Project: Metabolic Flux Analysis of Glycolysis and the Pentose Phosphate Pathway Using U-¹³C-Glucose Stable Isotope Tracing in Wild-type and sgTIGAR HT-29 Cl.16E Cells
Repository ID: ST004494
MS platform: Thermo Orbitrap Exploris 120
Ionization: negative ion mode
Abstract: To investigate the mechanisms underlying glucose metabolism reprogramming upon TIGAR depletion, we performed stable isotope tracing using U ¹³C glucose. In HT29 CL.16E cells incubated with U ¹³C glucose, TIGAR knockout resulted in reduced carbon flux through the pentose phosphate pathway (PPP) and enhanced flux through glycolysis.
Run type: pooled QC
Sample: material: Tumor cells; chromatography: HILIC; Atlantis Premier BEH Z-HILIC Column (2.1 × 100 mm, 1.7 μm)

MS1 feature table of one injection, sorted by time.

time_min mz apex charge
6.42 98.9490 6.1e4 -
6.42 92.0131 3.5e4 -
6.42 118.9183 2.1e4 -
6.43 72.9931 1.2e5 1
6.43 117.9287 1.0e5 1
6.43 118.0510 5.9e4 -
6.43 126.9051 5.4e4 -
6.43 78.9189 2.9e4 -
6.43 118.9269 2.9e4 -
6.43 155.0461 2.6e4 -
6.44 85.0295 9.1e4 -
6.44 114.9341 4.4e4 -
6.45 130.0874 2.3e5 -
6.45 136.8916 1.5e5 -
6.45 101.0608 1.1e5 -
6.45 118.0159 8.1e4 -
6.45 90.0097 6.7e4 -
6.45 94.9806 8.6e4 -
6.45 111.0199 7.2e4 -
6.45 109.0156 6.4e4 -
6.45 135.8947 5.6e4 1
6.45 133.0209 2.1e4 -
6.46 116.0717 1.5e5 -
6.47 96.0203 1.5e5 -
6.48 92.0255 1.0e5 -
6.48 90.0097 6.8e4 -
6.49 75.0088 4.9e4 -
6.49 135.8948 4.7e4 -
6.49 103.0176 2.1e4 -
6.49 73.0295 2.5e5 -
6.49 130.0873 2.2e5 -
6.49 96.0203 1.5e5 -
6.49 135.0424 1.3e5 -
6.49 119.0170 9.6e4 -
6.49 144.0315 6.8e4 -
6.49 104.0128 6.5e4 -
6.49 118.9926 5.1e4 -
6.50 118.0159 8.2e4 -
6.50 94.0298 2.2e4 -
6.51 112.0122 1.6e5 -
